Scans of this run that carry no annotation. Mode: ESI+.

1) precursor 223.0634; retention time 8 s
135.080 9
149.096 7
183.155 7
187.218 8
207.032 9
223.062 100

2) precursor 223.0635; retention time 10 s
87.052 8
140.089 7
163.074 17
166.870 8
177.125 7
200.782 8
201.878 9
207.032 8
214.069 9
223.063 100

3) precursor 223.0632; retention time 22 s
75.999 7
76.039 8
79.029 7
111.883 7
143.983 10
177.091 11
178.172 7
185.095 8
205.048 8
223.062 100

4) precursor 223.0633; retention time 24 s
120.875 6
133.895 8
163.074 8
163.110 8
177.090 13
182.836 8
186.007 8
205.120 18
223.062 100

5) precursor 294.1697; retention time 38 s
276.119 1
276.141 1
294.171 100

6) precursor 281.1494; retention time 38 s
245.128 2
263.138 9
281.150 100

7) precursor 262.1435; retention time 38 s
244.134 1
262.143 100

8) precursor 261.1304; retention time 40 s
260.126 4
260.163 17
260.199 1
261.076 2
261.090 3
261.130 100
261.162 11
261.192 9

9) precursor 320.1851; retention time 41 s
276.157 1
302.104 1
302.141 1
302.177 1
320.187 100

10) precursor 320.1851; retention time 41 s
274.106 1
302.107 1
302.142 1
302.175 1
320.186 100

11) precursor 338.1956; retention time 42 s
174.113 1
260.094 1
274.109 1
278.140 1
292.117 2
320.077 1
320.117 2
320.175 1
321.147 1
338.198 100

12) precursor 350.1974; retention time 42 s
286.110 1
304.085 1
304.121 1
322.095 1
332.078 1
332.116 3
332.154 2
332.186 1
333.147 1
350.197 100

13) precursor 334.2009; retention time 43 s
288.090 1
288.125 1
290.106 1
316.122 1
316.156 2
316.190 1
334.203 100

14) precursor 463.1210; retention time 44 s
297.112 3
357.095 5
376.757 3
401.122 7
417.124 5
419.091 6
419.135 3
445.074 5
445.119 13
463.125 100

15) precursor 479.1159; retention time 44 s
66.046 4
66.924 5
258.212 4
404.456 4
415.108 5
433.129 10
435.127 10
461.111 12
461.159 7
479.112 100

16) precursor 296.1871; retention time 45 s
68.947 1
74.045 1
130.085 1
217.012 1
246.096 1
250.109 1
260.113 2
278.122 4
278.178 1
296.185 100

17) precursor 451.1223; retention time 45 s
125.879 9
142.938 6
359.118 6
369.105 6
387.120 11
389.125 10
405.130 11
415.111 10
433.117 23
451.125 100

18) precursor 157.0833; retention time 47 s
68.033 1
81.916 1
86.984 1
97.064 1
106.995 1
129.069 1
135.833 1
139.075 2
142.826 1
157.083 100

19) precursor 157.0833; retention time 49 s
97.065 2
111.080 1
119.028 1
124.925 1
125.881 1
142.077 2
144.965 2
151.960 2
157.083 100

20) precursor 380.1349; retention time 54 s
304.102 19
317.108 30
321.106 22
335.086 21
335.123 47
336.107 14
345.108 28
363.080 20
363.119 100
363.156 33

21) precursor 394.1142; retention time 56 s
331.087 20
331.125 25
333.108 17
335.122 18
349.105 48
349.133 44
359.083 19
359.122 32
377.094 59
377.135 100

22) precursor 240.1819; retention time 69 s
54.056 29
89.060 33
95.063 30
101.913 28
133.086 32
194.080 50
195.122 100
200.881 29
212.070 72
227.102 31

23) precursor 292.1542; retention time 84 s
230.118 1
246.075 2
246.113 1
264.087 1
264.126 1
274.071 1
274.104 3
274.147 1
275.105 1
292.156 100

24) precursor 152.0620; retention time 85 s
110.060 1
124.075 1
152.061 100

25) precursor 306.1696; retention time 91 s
247.108 16
261.085 23
261.125 43
262.106 28
263.139 20
279.134 26
289.083 34
289.118 100
289.152 16
290.103 23

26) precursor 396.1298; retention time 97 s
305.107 15
317.108 18
319.092 15
333.111 33
337.138 15
351.118 51
361.100 33
361.138 20
379.112 100
379.150 45

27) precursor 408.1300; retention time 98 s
317.109 18
335.122 19
345.104 51
347.123 25
349.102 25
363.117 78
373.099 36
373.140 24
391.111 100
391.151 78

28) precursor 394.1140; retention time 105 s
317.115 16
331.090 19
331.129 23
335.126 23
349.102 31
349.141 45
359.125 28
377.097 35
377.137 100
377.172 16

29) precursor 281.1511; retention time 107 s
235.109 2
245.127 2
253.086 1
253.123 1
263.068 1
263.103 3
263.138 9
264.085 1
264.123 1
281.151 100

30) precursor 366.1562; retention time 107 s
277.118 16
303.093 18
305.113 21
307.095 18
321.108 46
321.146 28
331.092 18
331.129 27
349.103 77
349.141 100

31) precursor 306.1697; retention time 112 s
232.098 1
247.071 2
260.090 2
261.124 1
278.104 1
288.090 1
288.126 2
288.162 1
289.120 1
306.172 100

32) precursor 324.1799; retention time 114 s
262.107 14
265.118 16
279.103 30
279.132 42
280.117 21
289.117 22
307.093 39
307.128 100
308.112 31
324.179 15

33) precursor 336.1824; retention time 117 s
263.105 17
273.125 12
277.118 16
291.096 21
291.133 40
292.113 11
293.148 13
319.091 39
319.128 100
320.112 24

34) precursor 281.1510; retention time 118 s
235.109 1
236.089 1
237.124 1
245.127 2
253.122 1
263.069 1
263.103 3
263.138 9
264.088 1
281.149 100

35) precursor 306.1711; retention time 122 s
261.124 45
262.105 24
263.138 25
265.117 13
275.102 12
279.134 20
289.081 29
289.117 100
289.153 15
290.101 23

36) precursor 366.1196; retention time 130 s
303.091 18
303.132 18
305.148 14
307.127 17
321.106 34
321.144 23
322.130 14
331.127 23
349.102 72
349.140 100

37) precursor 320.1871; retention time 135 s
208.133 1
246.112 1
258.112 1
274.104 2
275.137 1
292.115 2
302.104 3
302.142 2
303.098 1
320.185 100

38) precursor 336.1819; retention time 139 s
277.118 21
291.097 17
291.133 41
292.116 15
293.149 15
319.092 32
319.128 100
319.166 16
320.111 30
336.180 38

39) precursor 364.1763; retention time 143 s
301.115 13
303.134 12
305.114 15
319.128 38
321.146 12
329.112 11
347.124 77
347.161 30
348.110 11
364.179 100

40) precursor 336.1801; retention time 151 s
272.089 1
290.100 3
290.140 1
291.133 1
308.111 1
318.102 4
318.138 5
318.174 1
319.127 2
336.183 100

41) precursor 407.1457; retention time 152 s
343.125 13
345.140 6
347.123 11
361.097 7
361.138 21
371.121 10
375.117 9
389.133 42
389.172 11
407.143 100

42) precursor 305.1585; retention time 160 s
259.105 1
259.141 1
261.126 1
261.160 1
273.123 1
277.118 2
287.065 1
287.102 2
287.139 2
305.155 100

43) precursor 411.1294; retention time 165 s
333.107 21
347.124 49
351.121 28
365.135 53
375.114 43
375.157 26
379.112 25
379.148 23
393.126 100
393.173 64

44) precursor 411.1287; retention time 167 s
319.127 22
347.120 32
351.121 25
365.133 51
375.115 31
379.109 24
379.154 28
393.126 98
393.171 57
411.127 100

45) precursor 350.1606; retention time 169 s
277.119 15
291.135 19
305.117 35
305.150 32
307.167 14
319.131 22
333.109 44
333.147 100
334.126 24
350.162 87

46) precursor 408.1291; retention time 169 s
345.099 20
345.138 24
349.141 30
363.118 32
363.156 36
373.141 33
377.136 37
391.111 40
391.152 100
391.189 19

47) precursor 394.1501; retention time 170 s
317.110 18
321.108 15
331.128 28
333.143 14
335.125 34
349.140 48
359.124 31
363.121 34
377.136 100
377.173 44

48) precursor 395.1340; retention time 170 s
317.113 15
331.127 24
333.145 15
335.126 31
345.110 15
349.141 54
359.125 30
363.121 23
377.137 100
377.174 49

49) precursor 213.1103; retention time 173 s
157.100 1
171.080 1
185.058 1
185.095 2
213.109 100

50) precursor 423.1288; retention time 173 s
345.108 11
359.122 19
363.120 15
377.133 25
387.114 15
387.156 13
391.152 17
405.121 40
405.171 39
423.127 100

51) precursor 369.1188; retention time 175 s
292.118 26
306.098 31
306.133 39
310.129 26
324.146 26
334.092 25
334.128 41
352.102 61
352.139 100
352.177 34

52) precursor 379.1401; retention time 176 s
316.121 32
320.112 26
334.132 53
344.116 31
344.152 24
348.106 24
361.142 20
362.128 100
362.163 55
362.200 25

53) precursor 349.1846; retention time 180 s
285.116 3
289.118 4
303.133 7
305.147 5
317.115 4
321.146 4
331.129 13
331.166 4
332.115 3
349.181 100

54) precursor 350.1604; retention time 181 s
277.121 17
291.133 26
305.113 28
305.149 35
306.134 17
319.129 37
333.107 41
333.144 100
334.129 20
350.162 83

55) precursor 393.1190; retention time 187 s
315.132 9
333.111 9
333.144 13
347.124 18
347.158 17
357.142 11
361.139 16
375.118 28
375.154 47
393.121 100

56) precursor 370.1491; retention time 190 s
296.111 25
306.135 28
310.129 27
324.141 27
334.130 38
338.125 33
352.104 31
352.141 76
352.183 24
370.152 100

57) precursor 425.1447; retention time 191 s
347.120 17
361.138 22
365.138 24
375.118 14
379.152 28
389.133 22
393.132 22
407.142 61
407.192 31
425.143 100

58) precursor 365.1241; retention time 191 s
305.114 26
305.144 22
319.130 51
319.165 22
333.115 32
333.141 37
337.141 19
346.127 19
347.125 85
347.163 100

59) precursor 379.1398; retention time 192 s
288.121 30
316.117 43
320.112 34
334.128 69
344.112 30
348.111 30
361.139 43
361.177 31
362.120 100
362.159 92

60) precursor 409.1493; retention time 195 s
331.130 10
345.142 10
349.142 15
359.124 20
363.157 17
373.137 14
377.138 19
391.153 43
391.190 11
409.154 100

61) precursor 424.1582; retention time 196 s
347.126 40
361.137 38
364.142 19
365.134 35
375.120 26
379.153 46
389.130 35
393.128 36
407.141 100
407.193 44

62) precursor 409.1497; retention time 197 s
335.123 9
345.142 9
349.140 12
359.124 15
363.155 16
373.140 11
377.135 18
391.150 35
391.190 10
409.155 100

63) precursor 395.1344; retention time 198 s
317.111 9
331.120 9
335.125 16
349.141 22
359.122 11
363.120 14
363.155 14
377.133 42
377.175 30
395.139 100

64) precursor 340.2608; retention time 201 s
114.091 3
209.164 13
227.175 14
280.117 2
294.133 3
308.112 2
322.128 8
322.163 2
322.248 100
340.259 93

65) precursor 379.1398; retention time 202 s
319.127 29
333.146 55
334.131 20
343.134 26
347.126 37
347.163 26
351.162 18
360.147 27
361.141 100
361.179 63

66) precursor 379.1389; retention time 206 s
318.135 19
319.129 36
333.143 49
343.126 20
347.124 59
347.162 24
360.143 27
360.181 22
361.138 100
361.176 53

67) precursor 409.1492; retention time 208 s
331.128 10
335.122 9
345.139 10
349.139 12
363.154 17
373.135 9
377.133 18
391.110 9
391.151 34
409.153 100

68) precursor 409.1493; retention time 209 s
331.129 13
335.122 9
345.145 11
349.140 16
363.155 19
373.138 10
377.134 18
391.150 33
391.195 10
409.153 100

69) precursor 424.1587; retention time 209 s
351.156 45
361.133 51
365.134 45
375.117 29
379.152 61
389.133 41
393.129 71
407.141 100
407.191 71
424.159 29

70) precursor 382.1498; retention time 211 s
309.109 37
318.131 35
322.127 44
323.123 43
337.146 76
351.118 47
364.132 76
364.174 49
365.137 100
365.180 82

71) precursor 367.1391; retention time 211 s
289.119 19
293.113 28
306.134 19
307.128 37
321.144 43
331.128 20
335.125 59
335.160 24
349.140 100
349.178 53

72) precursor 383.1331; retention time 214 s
304.117 23
322.128 23
323.126 30
337.144 45
351.119 23
364.140 42
364.177 27
365.137 60
365.180 34
383.134 100

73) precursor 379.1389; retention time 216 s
305.148 26
319.128 42
333.146 51
343.127 28
347.123 54
347.160 35
360.145 39
360.180 32
361.140 100
361.176 88

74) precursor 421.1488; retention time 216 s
343.128 5
357.139 3
361.136 7
371.124 3
375.154 8
377.167 4
389.135 8
403.146 12
403.192 8
421.153 100

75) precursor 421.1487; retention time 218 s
347.123 5
357.138 4
361.138 7
375.155 11
385.136 4
389.131 8
389.172 6
403.148 17
403.195 9
421.154 100

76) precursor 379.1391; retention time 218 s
315.129 25
319.125 32
333.143 34
333.183 23
347.125 39
347.161 32
360.147 28
360.181 31
361.139 100
361.178 81

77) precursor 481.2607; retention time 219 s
389.125 5
417.165 5
421.163 6
431.143 5
435.180 5
445.155 5
449.155 6
463.124 5
463.170 15
481.264 100

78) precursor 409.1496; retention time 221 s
331.126 7
345.140 10
349.141 12
359.123 7
363.155 15
373.137 7
377.135 15
391.147 26
391.191 13
409.154 100

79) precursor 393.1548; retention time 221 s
329.141 27
333.144 40
343.127 20
347.113 21
347.159 35
357.138 21
361.139 51
375.113 28
375.154 100
375.194 33

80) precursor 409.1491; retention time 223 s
345.142 9
349.141 15
359.126 7
363.157 16
373.132 9
377.133 14
377.175 8
391.149 31
391.194 15
409.151 100

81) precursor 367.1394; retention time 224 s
303.121 18
307.130 37
321.145 45
322.130 20
331.124 22
335.126 40
335.163 20
348.140 18
349.140 100
349.179 36

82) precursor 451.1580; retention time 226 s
377.134 9
389.168 7
391.150 9
401.136 7
405.163 13
415.144 8
419.139 11
433.154 27
433.211 11
451.162 100

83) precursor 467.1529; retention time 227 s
361.133 7
389.133 6
407.143 7
417.126 7
421.157 9
435.128 11
448.162 7
449.143 15
449.202 11
467.150 100

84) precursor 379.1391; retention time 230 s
305.114 33
319.130 56
333.144 65
333.182 27
347.126 48
347.162 52
360.145 30
360.182 39
361.142 97
361.178 100

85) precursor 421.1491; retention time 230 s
60.055 3
361.139 5
361.175 3
375.152 9
377.124 3
389.133 6
389.172 4
403.147 11
403.194 7
421.152 100

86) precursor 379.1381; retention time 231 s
272.126 28
319.128 46
333.145 63
343.126 32
347.124 43
347.161 83
360.145 28
360.182 34
361.141 98
361.179 100

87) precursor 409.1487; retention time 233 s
331.125 6
345.136 7
349.141 10
363.156 13
373.134 7
377.133 13
377.171 8
391.150 19
391.197 7
409.152 100

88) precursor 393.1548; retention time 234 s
315.130 19
319.127 22
329.142 23
333.143 36
347.159 45
348.142 22
357.135 22
361.141 51
375.153 100
375.195 37

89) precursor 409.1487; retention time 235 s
331.122 7
335.125 6
345.138 6
349.140 11
363.156 12
373.139 6
377.130 10
391.149 23
391.196 10
409.151 100

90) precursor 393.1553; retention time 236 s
328.189 7
332.186 6
333.142 8
346.199 11
347.157 11
361.139 12
374.197 13
375.153 20
375.196 16
393.161 100

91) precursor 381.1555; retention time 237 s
299.130 16
307.131 21
317.139 24
321.108 18
321.145 25
335.161 38
349.141 38
362.162 25
363.156 100
363.197 20

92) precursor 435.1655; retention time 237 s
114.091 22
208.180 3
209.164 26
226.191 17
321.263 7
322.248 100
339.275 15
389.172 3
417.125 3
435.170 58

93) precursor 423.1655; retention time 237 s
345.145 7
349.144 6
363.155 9
378.154 7
387.154 6
391.148 13
405.122 7
405.167 14
405.206 10
423.170 100

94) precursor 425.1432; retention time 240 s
231.103 45
361.140 50
364.140 43
365.136 77
365.175 45
379.151 69
381.154 44
393.175 76
407.145 72
407.190 100

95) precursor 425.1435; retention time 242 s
365.138 55
365.174 47
378.406 46
379.148 32
387.979 33
393.129 46
393.169 65
397.175 58
407.143 62
407.183 100

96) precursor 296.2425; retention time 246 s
232.098 19
236.094 23
236.128 53
250.108 35
250.143 35
264.086 32
264.122 59
268.139 21
278.101 70
278.138 100

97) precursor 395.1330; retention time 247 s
331.122 13
331.159 11
335.115 13
335.161 12
345.147 12
349.132 16
363.157 19
377.132 19
377.176 27
395.137 100

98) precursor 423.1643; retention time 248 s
345.141 33
349.136 42
359.153 38
361.166 30
363.155 36
377.171 42
378.154 30
391.150 54
405.120 30
405.165 100

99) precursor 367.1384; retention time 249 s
261.109 30
289.104 32
303.126 45
307.130 44
321.143 53
331.118 31
335.125 65
335.162 37
349.132 100
349.179 44

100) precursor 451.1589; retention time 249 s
50.028 7
359.160 5
387.152 5
391.148 8
405.164 9
407.132 5
419.144 9
433.151 17
433.196 7
451.161 100

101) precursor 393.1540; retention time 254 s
287.129 7
315.127 8
329.140 13
333.143 11
347.156 14
357.137 9
361.140 13
375.151 25
375.202 8
393.158 100

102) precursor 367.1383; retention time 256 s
261.110 10
289.109 11
303.125 17
307.129 13
321.137 16
335.126 15
335.163 13
349.129 23
349.183 14
367.142 100

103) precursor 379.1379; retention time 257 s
315.124 7
319.125 8
319.163 5
333.140 7
343.120 5
347.128 8
347.159 8
361.131 11
361.180 12
379.135 100

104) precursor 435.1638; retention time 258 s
322.250 58
329.142 42
371.154 44
375.154 58
389.169 54
391.138 41
403.149 67
417.118 39
417.158 100
417.213 64

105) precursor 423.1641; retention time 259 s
345.142 6
359.156 5
361.127 5
363.154 6
377.168 7
379.132 8
391.149 10
405.115 7
405.161 19
423.168 100

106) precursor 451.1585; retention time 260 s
50.032 5
373.135 5
387.152 5
389.160 5
391.149 5
405.160 7
433.149 14
433.208 6
434.148 5
451.161 100

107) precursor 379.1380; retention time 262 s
287.129 7
301.108 6
315.124 7
319.125 7
333.132 10
347.123 8
347.160 11
361.130 16
361.178 15
379.135 100

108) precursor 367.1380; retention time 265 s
261.111 67
275.125 60
289.104 63
303.126 71
307.127 65
321.139 88
335.124 71
335.162 56
349.133 100
349.175 73

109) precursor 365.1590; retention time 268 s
273.147 11
287.125 13
301.144 22
319.119 14
319.154 19
329.140 16
333.144 17
347.110 13
347.153 31
365.161 100

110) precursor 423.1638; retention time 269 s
345.141 5
349.180 7
361.163 5
363.152 6
377.171 7
379.132 8
405.117 4
405.161 14
405.204 4
423.169 100

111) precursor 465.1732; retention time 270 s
391.150 29
401.163 36
403.177 34
405.165 43
415.147 51
419.177 44
421.149 30
433.154 52
447.127 31
447.171 100

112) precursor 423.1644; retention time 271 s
299.129 5
327.125 5
345.136 7
359.151 6
363.157 7
377.172 9
387.148 6
391.151 7
405.161 17
423.169 100

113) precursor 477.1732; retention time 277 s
53.019 6
353.137 6
399.144 6
415.175 6
417.157 7
431.176 5
445.155 8
459.164 13
459.209 8
477.179 100

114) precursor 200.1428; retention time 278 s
177.070 1
200.143 100

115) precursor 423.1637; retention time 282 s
299.126 6
313.142 6
317.137 6
345.134 6
359.149 6
363.155 7
377.167 9
391.149 6
405.157 16
423.167 100

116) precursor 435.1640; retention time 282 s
311.127 5
329.137 4
357.135 5
371.146 5
375.150 6
389.165 8
391.130 5
403.144 5
417.156 12
435.166 100

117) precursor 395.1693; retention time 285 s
289.106 19
303.124 22
313.145 21
317.140 21
331.156 31
349.127 19
349.170 21
359.147 26
377.163 37
395.175 100

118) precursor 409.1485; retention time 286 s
285.110 7
331.114 8
345.131 9
349.128 9
363.147 13
373.166 8
377.126 9
391.133 14
391.189 11
409.144 100

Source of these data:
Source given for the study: environmental samples
Instrument: Q Exactive
Material: deep seawater dissolved organic matter
Setting: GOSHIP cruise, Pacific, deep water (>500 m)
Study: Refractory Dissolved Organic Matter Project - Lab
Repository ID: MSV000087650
